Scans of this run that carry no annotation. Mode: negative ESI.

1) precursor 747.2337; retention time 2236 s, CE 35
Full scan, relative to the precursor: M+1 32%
269.1848/25
300.9012/213
307.9017/41
311.1387/21
319.1943/30
344.1434/45
344.8748/29
391.2145/93
401.2054/1000
402.2808/61
441.1125/38
476.1304/25
495.3529/21
538.2056/45
585.2355/23
589.3426/52
599.1972/27
615.4211/44
643.7107/37
647.5214/56
649.3283/34
668.3842/58
697.1423/27
702.4702/171
703.4420/577
715.4871/30
717.4913/34
729.4188/79

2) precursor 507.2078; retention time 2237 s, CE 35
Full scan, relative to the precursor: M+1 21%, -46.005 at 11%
461.2414/1000

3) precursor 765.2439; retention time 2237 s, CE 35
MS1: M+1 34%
281.0623/61
321.2545/46
355.2830/42
363.2914/1000
397.4194/48
401.2702/59
491.3082/56
494.5476/66
542.9130/41
547.5016/67
585.1680/96
587.1586/47
588.4955/131
589.6664/60
602.4533/39
619.2943/56
627.5499/59
631.1232/74
643.3694/78
647.3184/54
657.5596/45
717.3839/41
719.2647/65
721.1639/243
729.6202/78
731.2653/100
746.6932/123
747.4675/209

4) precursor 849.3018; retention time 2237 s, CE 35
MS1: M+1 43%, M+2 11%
308.3363/364
361.3709/251
446.3793/145
473.3604/215
514.4413/857
522.2817/231
524.4453/180
553.3522/182
566.2769/720
567.3758/322
581.8705/259
593.1868/245
610.2920/259
614.3757/379
662.5566/191
690.2042/869
718.2082/679
748.2525/256
764.3035/225
775.7685/251
788.4744/344
804.4612/152
806.3411/385
807.1113/500
829.7176/995
830.6127/1000
831.6557/465
832.4522/428

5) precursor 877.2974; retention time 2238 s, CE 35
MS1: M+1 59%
352.8721/60
355.2516/61
356.1435/166
361.1725/62
377.3690/61
389.3167/105
405.1266/36
432.5277/37
459.0894/126
467.4118/39
475.3057/1000
505.2615/73
519.4715/45
585.3278/40
587.4306/49
636.7789/92
701.7872/58
738.5129/43
741.2468/44
745.3347/48
756.3303/82
817.0749/69
833.4193/896
840.1954/60
841.4890/45
843.7252/68
858.1159/92
859.3299/100

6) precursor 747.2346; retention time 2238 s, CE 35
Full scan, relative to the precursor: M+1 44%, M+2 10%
301.0102/194
343.2491/87
344.1804/72
344.7949/91
375.2207/44
401.2321/1000
402.1895/38
407.2707/23
433.1687/22
445.1707/62
475.5076/20
481.2526/39
491.8328/21
575.5020/28
601.3243/69
615.1605/38
624.2892/63
657.0957/23
685.3206/57
686.2209/42
703.2623/956
709.5767/21
710.2892/30
721.1343/25
726.7527/21
728.9333/25

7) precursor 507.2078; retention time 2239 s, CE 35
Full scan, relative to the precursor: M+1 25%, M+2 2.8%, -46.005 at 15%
461.2775/1000

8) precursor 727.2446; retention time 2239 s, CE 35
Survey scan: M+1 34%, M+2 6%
314.3558/157
317.3542/334
325.0732/68
391.0988/153
453.8124/135
481.2737/1000
503.2372/139
505.0551/189
507.1696/62
517.4168/343
520.2407/201
546.1382/182
546.8715/325
550.5867/659
551.4841/653
565.5272/254
595.2100/193
607.0850/175
611.2513/167
614.4986/893
624.3262/86
636.4077/423
637.2464/299
683.2449/507
696.7394/490
697.8392/157
709.6807/976

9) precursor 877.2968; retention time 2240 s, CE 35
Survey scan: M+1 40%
291.8223/79
354.9834/230
356.2090/43
396.2816/57
400.8839/93
432.1856/37
441.3872/79
459.2467/93
475.1413/661
505.2934/37
506.4603/38
519.2659/108
520.4420/184
523.2355/39
659.6716/51
684.3483/57
730.2136/42
736.4725/83
738.3979/91
753.1326/98
756.1248/42
757.5171/42
807.3585/34
833.4067/1000
841.3693/57
855.1937/64
858.5085/349
859.2718/102

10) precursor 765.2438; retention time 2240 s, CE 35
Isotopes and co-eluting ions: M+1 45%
228.2043/57
363.1995/1000
372.2509/149
379.3485/81
425.3776/129
479.2411/56
494.1110/84
517.3777/95
573.0242/98
589.2719/207
603.3691/137
629.4250/90
632.3416/68
633.5204/116
641.4448/70
643.9333/121
645.4628/54
666.4100/69
675.4938/123
679.4188/87
701.6379/70
704.3306/83
705.2888/98
721.3180/270
729.4109/200
735.5500/98
745.5326/70
747.2039/608

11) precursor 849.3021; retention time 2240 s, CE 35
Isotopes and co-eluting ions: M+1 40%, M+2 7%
387.4185/116
416.1041/159
419.2023/190
464.1936/120
485.2844/192
514.0140/151
515.4691/180
556.3433/159
572.4186/117
583.9073/376
586.3204/151
621.7123/256
637.4453/155
658.7308/139
670.3013/139
678.5788/203
690.3428/152
718.4645/307
720.8604/151
733.3180/159
746.3571/217
764.3920/534
788.2393/708
806.4450/721
829.7825/287
830.4505/1000
831.9549/212
832.5955/267

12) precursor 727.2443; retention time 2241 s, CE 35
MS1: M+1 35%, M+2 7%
234.8972/143
325.1159/122
332.9663/71
339.1981/91
388.9283/283
457.4245/43
481.0555/115
487.1792/67
501.2997/63
517.2781/102
546.4804/157
550.5731/185
551.2505/132
563.0498/272
565.2792/74
576.1078/157
595.4108/36
596.3143/122
598.3021/161
607.2836/204
611.4808/101
637.2347/171
677.6027/139
682.7126/270
697.2593/115
708.2353/47
709.4343/1000

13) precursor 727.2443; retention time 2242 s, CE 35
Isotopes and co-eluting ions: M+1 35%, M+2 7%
324.8518/122
326.0307/192
351.2664/93
401.4022/138
414.2338/85
454.4005/133
482.1308/281
493.1486/83
495.3041/262
511.2676/132
512.3818/119
542.6380/268
551.3743/124
563.2504/147
565.1360/436
595.4158/189
605.4611/76
607.3292/334
613.3110/417
638.2175/111
640.0645/441
666.3470/364
667.4257/104
680.2824/299
684.4286/400
709.4133/1000
710.5317/303
711.5378/217

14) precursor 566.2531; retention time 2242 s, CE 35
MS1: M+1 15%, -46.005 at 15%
201.0943/38
218.9460/28
239.9590/31
253.1154/22
286.2087/43
308.1039/107
324.3207/34
348.9231/25
364.3316/32
382.4202/47
385.2234/196
390.2511/108
404.1386/29
478.2507/58
506.3004/48
518.3422/88
520.3848/1000
522.3653/54
523.1685/44
530.2836/62
548.2545/123
556.9933/61

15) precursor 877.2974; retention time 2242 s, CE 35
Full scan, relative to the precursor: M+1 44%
347.2728/82
355.1801/189
356.1548/161
375.1626/116
401.2007/96
453.4631/62
459.5392/61
475.3144/1000
481.8911/77
519.3812/118
520.3691/85
534.3248/75
546.3175/62
579.5840/73
669.4447/108
699.7048/43
700.5338/49
701.4680/69
714.7130/62
726.6458/73
735.4576/73
777.6838/104
791.4954/58
833.3372/565
833.9763/63
834.7612/43
844.7782/85
858.5331/213

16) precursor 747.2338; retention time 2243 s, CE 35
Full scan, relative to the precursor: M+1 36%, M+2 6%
259.0589/23
300.9491/125
335.2150/27
401.2408/437
433.2372/54
469.2993/23
537.5525/20
565.0355/28
685.3061/24
702.6276/88
703.3814/1000
710.8954/34
728.6117/48
729.3994/29

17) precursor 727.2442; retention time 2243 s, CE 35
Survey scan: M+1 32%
315.1385/50
431.1736/105
475.1541/156
482.2028/171
516.6680/174
525.4662/225
545.0273/100
549.3604/122
550.7318/520
551.3318/615
576.3915/136
609.3504/113
635.9675/85
637.2547/448
682.7214/601
683.7677/302
691.2110/81
692.3664/188
695.2440/57
697.6562/97
709.2128/1000

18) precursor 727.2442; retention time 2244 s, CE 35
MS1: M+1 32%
325.0465/473
325.9786/161
434.3646/248
454.2561/244
482.4031/286
515.6212/144
525.3682/454
526.5656/227
541.4368/275
551.3320/413
552.7177/224
564.1618/148
569.5052/562
597.3207/135
606.6530/167
613.4207/616
637.3190/229
640.7413/236
642.4261/245
665.6350/183
669.1485/212
683.5256/260
684.3190/1000
685.4083/303
692.7556/663
697.7793/180
709.5087/720
710.5454/485

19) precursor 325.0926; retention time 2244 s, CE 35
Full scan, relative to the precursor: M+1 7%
100.8840/190
112.9505/163
118.9576/469
143.0139/79
145.0323/59
158.9970/114
160.9026/1000
163.0675/202
187.0016/41
265.2006/27

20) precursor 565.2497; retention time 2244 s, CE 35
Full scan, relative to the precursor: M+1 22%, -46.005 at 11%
201.2163/75
233.1810/82
308.3458/247
331.1351/54
349.4268/173
360.9462/251
362.0519/361
364.0663/92
382.1425/392
385.2922/159
390.4726/80
397.2616/115
418.3484/158
425.0361/94
436.8809/133
437.4830/122
475.2036/357
502.2769/212
506.6031/124
512.4432/454
518.1452/150
519.1401/250
520.3418/710
524.6111/221
529.8251/142
538.4243/152
548.3275/1000

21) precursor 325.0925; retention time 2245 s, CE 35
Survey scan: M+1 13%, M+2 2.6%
98.9264/27
100.9733/122
112.9929/178
119.0022/440
142.9509/58
145.0562/75
159.0577/97
161.0475/1000
162.9197/250
187.0603/51

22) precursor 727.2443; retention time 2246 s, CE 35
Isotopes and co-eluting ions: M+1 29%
294.3240/114
325.0331/218
345.1558/93
350.4162/363
372.0967/82
400.3322/123
481.3600/193
482.3576/242
512.3046/126
521.4609/109
525.4769/144
529.1163/117
548.4898/102
551.3095/361
553.2610/250
565.5193/175
569.4277/1000
580.3399/281
583.1819/309
608.4371/242
613.4107/718
638.4238/103
640.5385/189
648.2521/172
684.5043/532
696.1928/247
709.4261/981
710.4012/839

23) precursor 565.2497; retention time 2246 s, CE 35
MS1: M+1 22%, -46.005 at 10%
188.1294/306
191.7817/112
241.1508/66
259.0374/206
272.0394/81
308.1970/478
316.9462/220
325.2175/426
362.3658/99
363.3489/90
385.4254/94
389.4192/482
390.4572/302
391.3972/75
404.3167/156
448.1489/79
486.0936/307
488.4787/177
504.0888/101
506.5845/54
520.7718/1000
522.2484/256
524.3042/96
530.3416/349
535.3807/211
543.9924/159
547.1208/53
548.2036/231

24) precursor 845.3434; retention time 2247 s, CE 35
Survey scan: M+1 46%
325.1032/1000
326.2084/161
343.3805/39
433.2482/32
441.2708/30
442.3040/121
477.3000/30
510.3152/25
517.0856/27
519.2774/115
522.1548/31
550.3173/35
586.4167/37
608.5536/75
640.2966/34
643.2734/26
668.3569/31
682.4846/49
695.2349/31
713.1612/59
715.1401/27
759.1245/60
783.2869/26
797.0551/28
801.4495/54
817.4811/27
826.4049/103
827.2141/32

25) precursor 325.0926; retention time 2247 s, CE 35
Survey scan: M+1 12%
96.9166/37
98.9627/28
100.8873/208
112.9906/140
118.9185/450
125.0652/29
143.0248/60
145.0692/79
158.9004/129
161.0016/1000
162.9972/161
186.9312/48

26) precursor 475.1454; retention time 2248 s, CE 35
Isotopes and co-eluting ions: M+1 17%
147.0006/38
148.9204/30
157.1148/144
172.9091/33
174.9031/418
181.1098/61
201.2184/59
205.0707/241
252.8060/66
275.1843/30
297.2346/65
299.1329/256
313.2813/33
337.1304/74
343.2903/325
357.2708/276
369.1578/41
381.1588/218
395.3505/78
398.9844/35
407.3690/42
413.1427/136
415.2289/675
428.2031/29
429.2981/159
431.2431/98
439.3031/184
457.3042/1000

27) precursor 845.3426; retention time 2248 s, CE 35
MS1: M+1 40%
325.2276/1000
326.0964/303
400.4595/58
412.2120/52
429.3294/37
437.2208/55
490.1435/61
492.2681/53
506.1724/73
510.4412/48
519.4749/191
535.0527/66
538.9194/42
570.4064/50
573.3397/86
589.8163/38
658.3083/35
669.5244/56
682.2894/109
683.1448/117
758.7073/102
759.4064/92
787.4459/45
800.1337/43
801.2326/262
823.3284/134
825.4185/208
826.8398/125

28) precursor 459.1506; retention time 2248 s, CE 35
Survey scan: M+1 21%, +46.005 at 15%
156.9188/82
172.9809/320
174.9305/423
178.9512/28
191.1283/67
193.0724/132
215.0423/130
235.1501/107
277.2313/28
293.2974/26
341.3022/56
379.3391/21
397.1751/23
399.2705/689
417.2419/97
423.2295/149
441.1841/1000

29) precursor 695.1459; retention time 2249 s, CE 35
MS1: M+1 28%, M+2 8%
489.2804/185
517.2423/44
518.2321/125
531.1545/22
651.2401/1000

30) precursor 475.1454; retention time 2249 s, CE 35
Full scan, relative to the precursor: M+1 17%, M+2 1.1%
150.9572/37
156.8840/91
160.8457/64
172.9122/52
175.0093/316
181.1266/47
201.0770/58
205.0290/157
223.2485/21
295.1645/39
299.0871/174
337.1372/97
343.1064/300
357.1027/117
369.2559/39
381.2158/120
395.3194/62
413.3535/273
415.1364/1000
429.3987/129
431.1676/50
439.1258/62
457.2836/696

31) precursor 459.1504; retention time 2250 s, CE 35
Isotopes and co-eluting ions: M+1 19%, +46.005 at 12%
143.1162/31
157.0058/113
173.0536/254
174.9670/459
190.9472/122
193.0724/100
215.0397/90
217.0805/24
225.2805/20
235.1295/24
283.1667/50
327.3802/49
337.2153/49
341.3340/40
359.2481/24
399.1321/784
399.8022/33
413.4709/26
414.3707/36
423.1592/131
441.3347/1000

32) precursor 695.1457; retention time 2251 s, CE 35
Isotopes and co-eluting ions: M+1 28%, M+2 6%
489.1718/244
531.2698/49
651.2198/1000

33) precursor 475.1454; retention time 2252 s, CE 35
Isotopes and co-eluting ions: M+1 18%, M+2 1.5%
156.8622/90
161.0745/71
174.8736/239
177.0610/32
181.0169/36
191.1155/31
205.0559/103
233.0400/28
263.3017/32
272.2007/32
299.1594/125
303.0878/66
319.2031/51
337.3578/88
339.1288/25
342.0437/40
343.2814/263
345.1721/52
357.2720/83
381.3447/156
383.0375/26
395.3548/61
413.1902/203
415.2418/583
417.0482/26
428.9020/60
439.3852/93
457.2856/1000

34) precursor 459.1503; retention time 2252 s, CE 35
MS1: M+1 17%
143.0748/22
157.1352/82
173.0181/216
174.9046/252
191.0299/117
193.1880/101
217.0689/23
235.0439/118
283.1273/21
290.3117/27
293.1266/54
337.3647/48
341.2355/108
352.4123/22
397.3051/68
399.2890/1000
401.4096/25
415.4603/104
417.5027/22
423.3384/262
441.1916/929

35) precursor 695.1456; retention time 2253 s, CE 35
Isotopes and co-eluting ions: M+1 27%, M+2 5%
489.2089/249
531.2023/36
651.2380/1000

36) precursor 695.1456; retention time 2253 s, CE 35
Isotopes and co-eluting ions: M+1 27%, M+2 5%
489.3012/89
490.3074/152
519.3718/23
532.2862/38
634.4284/22
651.2082/243
652.3331/1000

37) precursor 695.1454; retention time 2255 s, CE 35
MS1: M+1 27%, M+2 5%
489.2360/226
490.2545/168
519.2120/35
531.3403/50
532.2151/24
633.4606/22
651.2610/1000
652.2881/985

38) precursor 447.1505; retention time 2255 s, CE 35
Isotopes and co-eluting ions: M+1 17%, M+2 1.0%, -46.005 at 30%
284.0503/21
285.0877/40
401.1975/1000

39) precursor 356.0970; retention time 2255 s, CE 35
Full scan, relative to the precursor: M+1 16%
117.0245/21
122.0372/110
126.9951/44
133.0410/31
135.0036/30
141.0303/48
147.0549/59
160.0332/44
161.1327/20
169.0776/182
171.1424/105
189.1122/1000
194.1491/36
195.0960/31
207.0316/186
213.0941/407
214.1750/77
225.0820/225
233.0727/44
250.1186/37
269.1668/130
294.0519/42
338.1327/25

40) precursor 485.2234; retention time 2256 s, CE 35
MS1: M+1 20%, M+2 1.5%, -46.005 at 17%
439.3665/1000

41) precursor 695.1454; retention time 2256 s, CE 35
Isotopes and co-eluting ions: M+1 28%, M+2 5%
489.2523/199
490.1876/168
531.2105/32
651.2324/427
652.2422/1000

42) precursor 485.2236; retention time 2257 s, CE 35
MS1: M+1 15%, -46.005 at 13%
439.2949/1000

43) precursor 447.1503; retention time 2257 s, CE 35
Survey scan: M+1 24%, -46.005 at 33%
283.1248/60
284.0645/91
285.1766/164
314.1300/24
401.1773/1000
429.1180/27

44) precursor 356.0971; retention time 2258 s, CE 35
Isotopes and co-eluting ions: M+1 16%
121.1530/23
121.9973/126
126.9748/44
129.0936/39
132.9794/36
135.0839/46
140.8862/57
147.0695/62
151.0439/40
160.0847/38
160.9680/24
168.9985/217
170.9957/144
187.0117/36
189.0665/1000
194.1698/44
195.0647/44
196.2013/24
207.0513/187
212.9775/535
225.0625/217
231.9502/29
233.0769/51
250.1300/30
258.1175/30
269.0818/117
294.2115/33

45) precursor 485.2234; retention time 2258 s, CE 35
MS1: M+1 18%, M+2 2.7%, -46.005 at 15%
439.3694/1000

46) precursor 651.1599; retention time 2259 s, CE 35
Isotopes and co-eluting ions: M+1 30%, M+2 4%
285.0952/646
327.0875/79
446.2425/72
447.1610/159
475.3625/28
489.2542/1000
531.3300/124

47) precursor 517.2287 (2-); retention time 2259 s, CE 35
148.8761/38
154.8544/33
160.9676/29
164.0830/257
164.9880/51
179.0579/193
190.1066/76
191.1270/122
205.1476/1000
207.1486/26
215.0249/33
221.0393/26
233.1497/422
277.0264/56
293.1133/490
310.9884/31
319.1509/64
327.1723/115
337.2338/119
341.3270/71
365.1586/91
385.2675/196
435.5453/29
471.1609/35
473.4444/111
481.4041/53
485.2639/260
499.2663/128

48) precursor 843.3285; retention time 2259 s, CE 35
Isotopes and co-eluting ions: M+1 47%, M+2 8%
325.1852/1000
365.2735/28
378.4425/74
407.0755/28
504.8220/31
516.2360/193
517.3468/144
519.4126/58
661.0519/23
680.3391/156
681.1727/54
710.3464/47
727.6098/26
736.0286/26
755.4409/25
781.4340/21
798.3726/24
799.3504/74
807.3046/37
824.5842/73
825.3693/70

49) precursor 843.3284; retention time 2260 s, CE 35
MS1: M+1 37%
325.0959/1000
363.1915/31
444.9052/39
495.0515/29
504.5924/37
516.1266/161
517.3168/158
551.3282/29
563.3347/23
579.2338/30
593.5541/21
619.2461/24
639.3881/55
666.6553/26
680.2977/72
681.3417/99
686.1746/23
725.3849/26
738.7363/24
750.2708/22
755.6830/21
798.5217/65
799.3367/54
807.4571/27
815.6063/22
824.5229/44
825.3603/130

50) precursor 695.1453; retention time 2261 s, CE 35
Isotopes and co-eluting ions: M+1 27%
329.1729/59
489.3098/112
490.1766/215
491.3180/104
521.3383/35
532.1676/37
533.2155/28
652.1520/1000
653.2766/629
679.4382/60

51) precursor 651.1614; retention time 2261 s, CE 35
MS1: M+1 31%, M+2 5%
285.0925/615
327.1078/70
446.1372/65
447.1010/152
475.3726/25
489.2220/1000
531.2178/130

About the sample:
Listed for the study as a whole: Petroselinum crispum, blank sample
Instrument: LTQ-FT (Thermo Fisher Scientific)
This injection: cultivar: Paramount; treatment: cultivation shelf grown, 34S labeled; tissue: shoot; organism: Petroselinum crispum
Project: LC-MS analysis of parsley
